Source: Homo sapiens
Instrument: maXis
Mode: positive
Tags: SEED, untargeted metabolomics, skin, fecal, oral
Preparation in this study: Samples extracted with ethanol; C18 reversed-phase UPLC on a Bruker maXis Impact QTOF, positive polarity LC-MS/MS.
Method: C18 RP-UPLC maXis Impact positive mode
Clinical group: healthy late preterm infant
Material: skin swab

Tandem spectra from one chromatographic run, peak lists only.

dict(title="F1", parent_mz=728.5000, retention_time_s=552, peak_mz=np.array([728.501, 725.833, 725.499, 726.168, 726.498, 726.832, 117.092, 505.316, 563.382, 184.076, 447.291]), ab=np.array([1000, 563, 460, 383, 178, 96, 50, 27, 27, 23, 23]))

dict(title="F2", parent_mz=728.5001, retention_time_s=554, peak_mz=np.array([728.499, 725.832, 725.496, 726.165, 726.500, 337.107, 726.837, 447.300, 505.342, 726.428, 175.136]), ab=np.array([1000, 464, 433, 380, 146, 70, 41, 25, 22, 22, 21]))

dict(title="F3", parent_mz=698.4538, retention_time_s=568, peak_mz=np.array([698.452, 337.110, 282.284, 384.332, 680.660, 662.651, 681.655, 675.958]), ab=np.array([1000, 113, 99, 85, 66, 60, 58, 52]))

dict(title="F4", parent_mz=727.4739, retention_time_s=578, peak_mz=np.array([727.475, 725.830, 725.500, 108.085, 115.076, 137.107, 175.131, 447.295, 505.338, 99.079, 621.423, 313.202, 563.370, 117.088, 704.463, 186.126, 233.180]), ab=np.array([1000, 833, 619, 154, 145, 102, 88, 70, 70, 60, 58, 56, 54, 53, 52, 49, 49]))

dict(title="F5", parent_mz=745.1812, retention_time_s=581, peak_mz=np.array([745.178, 337.104, 175.133, 525.355, 447.292]), ab=np.array([1000, 74, 70, 58, 45]))

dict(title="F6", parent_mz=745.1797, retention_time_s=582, peak_mz=np.array([745.177, 438.295, 505.342, 554.870, 186.122]), ab=np.array([1000, 59, 40, 37, 35]))

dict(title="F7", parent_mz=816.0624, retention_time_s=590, peak_mz=np.array([816.066, 814.550, 621.421]), ab=np.array([1000, 181, 34]))

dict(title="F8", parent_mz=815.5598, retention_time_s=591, peak_mz=np.array([815.560, 337.103]), ab=np.array([1000, 75]))

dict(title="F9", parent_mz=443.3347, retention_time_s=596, peak_mz=np.array([443.338]), ab=np.array([1000]))

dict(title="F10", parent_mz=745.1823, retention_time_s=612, peak_mz=np.array([745.178, 496.328, 583.396, 737.503, 157.119, 563.380, 664.042, 190.905, 337.109]), ab=np.array([1000, 62, 49, 47, 44, 42, 38, 38, 36]))

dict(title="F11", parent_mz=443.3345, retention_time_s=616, peak_mz=np.array([443.335]), ab=np.array([1000]))

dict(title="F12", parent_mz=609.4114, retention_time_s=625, peak_mz=np.array([609.414, 609.745, 609.071]), ab=np.array([1000, 848, 74]))

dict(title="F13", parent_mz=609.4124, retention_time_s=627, peak_mz=np.array([609.415, 505.333, 232.114, 203.093]), ab=np.array([1000, 70, 44, 43]))

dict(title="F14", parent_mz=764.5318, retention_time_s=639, peak_mz=np.array([764.524, 525.864, 117.091, 525.356, 380.242, 186.128, 203.094, 380.744, 447.293, 467.813]), ab=np.array([1000, 78, 73, 68, 68, 55, 54, 52, 47, 46]))

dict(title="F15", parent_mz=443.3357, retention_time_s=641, peak_mz=np.array([443.334, 399.236, 441.321]), ab=np.array([1000, 76, 61]))

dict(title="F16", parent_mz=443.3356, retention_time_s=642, peak_mz=np.array([443.335, 399.238, 441.320, 123.082]), ab=np.array([1000, 71, 70, 45]))

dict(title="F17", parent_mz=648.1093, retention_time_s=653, peak_mz=np.array([648.108, 337.106, 338.112, 563.371, 505.347, 203.102, 447.289]), ab=np.array([1000, 526, 59, 49, 40, 36, 35]))

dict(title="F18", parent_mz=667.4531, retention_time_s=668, peak_mz=np.array([667.455, 380.246, 505.339, 447.293, 371.244, 389.253, 496.331, 554.869, 351.219, 438.299, 622.435, 117.093, 380.747, 525.346]), ab=np.array([1000, 71, 65, 51, 49, 48, 47, 46, 43, 43, 43, 41, 41, 41]))

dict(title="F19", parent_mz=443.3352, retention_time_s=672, peak_mz=np.array([443.335, 399.238, 133.975]), ab=np.array([1000, 39, 33]))

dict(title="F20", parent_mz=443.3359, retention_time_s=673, peak_mz=np.array([443.335, 441.317, 399.233, 389.177]), ab=np.array([1000, 72, 61, 56]))

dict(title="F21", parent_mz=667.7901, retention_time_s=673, peak_mz=np.array([667.790, 505.334, 447.288, 467.303, 438.787, 380.248, 186.127, 389.251, 409.266, 525.348, 438.301, 157.123, 496.331, 583.385, 563.378, 621.426]), ab=np.array([1000, 54, 45, 39, 38, 36, 34, 33, 33, 28, 26, 25, 25, 23, 23, 23]))

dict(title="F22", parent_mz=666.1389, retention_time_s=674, peak_mz=np.array([663.469, 409.266, 525.351, 467.307, 447.296, 563.379, 438.280, 505.335, 438.794, 621.413, 664.469, 409.773]), ab=np.array([1000, 973, 920, 874, 854, 800, 773, 760, 747, 640, 560, 513]))

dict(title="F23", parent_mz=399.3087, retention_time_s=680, peak_mz=np.array([399.311, 352.677, 115.965]), ab=np.array([1000, 110, 46]))

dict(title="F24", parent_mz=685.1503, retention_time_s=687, peak_mz=np.array([505.341, 409.265, 337.098, 467.311, 563.380, 621.417, 157.101, 389.249, 496.328, 447.294]), ab=np.array([1000, 904, 887, 887, 835, 783, 756, 705, 705, 669]))

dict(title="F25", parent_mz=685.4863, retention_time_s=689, peak_mz=np.array([380.246, 409.262, 496.334, 621.424, 447.294, 505.328, 438.286, 525.357, 389.248, 337.106, 563.375, 467.308, 467.810, 438.800, 117.089, 679.464, 244.164, 367.147, 371.243, 429.292, 583.396, 338.112]), ab=np.array([1000, 975, 962, 869, 794, 781, 725, 712, 663, 606, 594, 587, 581, 531, 519, 519, 500, 500, 494, 481, 481, 475]))

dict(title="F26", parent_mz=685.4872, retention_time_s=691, peak_mz=np.array([679.456, 438.793, 467.306, 331.215, 447.293, 438.289, 380.248, 554.871, 175.132, 505.358, 409.268, 157.122, 621.415, 389.259, 563.383, 233.179]), ab=np.array([1000, 684, 674, 656, 601, 564, 486, 468, 449, 417, 413, 404, 399, 381, 367, 349]))

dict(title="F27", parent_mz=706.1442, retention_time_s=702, peak_mz=np.array([706.146, 365.136, 366.142, 371.240, 447.286, 621.420]), ab=np.array([1000, 741, 92, 76, 68, 66]))

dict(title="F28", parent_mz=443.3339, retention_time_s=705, peak_mz=np.array([443.334, 389.174, 315.088, 441.317, 399.232, 341.197]), ab=np.array([1000, 84, 46, 43, 40, 38]))

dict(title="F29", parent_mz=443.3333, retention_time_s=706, peak_mz=np.array([443.334, 259.042, 315.099, 179.063, 441.322, 389.168, 399.233]), ab=np.array([1000, 63, 62, 55, 55, 52, 42]))

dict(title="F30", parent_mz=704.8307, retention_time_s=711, peak_mz=np.array([365.134, 496.329, 186.126, 467.307, 467.808, 366.141, 525.356, 679.463, 496.831, 505.330, 409.266, 380.247, 313.201, 438.783, 621.415, 447.289, 438.288]), ab=np.array([1000, 223, 182, 176, 176, 172, 156, 125, 118, 115, 113, 109, 108, 106, 106, 99, 96]))

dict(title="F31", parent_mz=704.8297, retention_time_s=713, peak_mz=np.array([365.138, 366.131, 438.292, 621.418, 467.304, 409.265, 496.326, 175.132, 447.287, 679.462, 554.862, 525.348, 467.802, 380.244, 505.336]), ab=np.array([1000, 285, 199, 192, 186, 169, 165, 157, 148, 147, 145, 133, 124, 121, 120]))

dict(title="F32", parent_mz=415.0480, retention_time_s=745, peak_mz=np.array([149.060, 283.027, 239.002, 105.034, 212.986, 150.062, 195.011, 150.985, 265.016, 168.995, 177.001, 230.995, 284.031, 415.052]), ab=np.array([1000, 299, 215, 214, 134, 109, 106, 78, 63, 56, 52, 52, 47, 42]))

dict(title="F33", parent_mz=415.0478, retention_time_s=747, peak_mz=np.array([149.059, 283.027, 105.032, 239.000, 212.987, 195.011, 150.983, 150.060, 230.994, 257.012, 220.989]), ab=np.array([1000, 245, 238, 233, 162, 113, 94, 71, 56, 52, 45]))
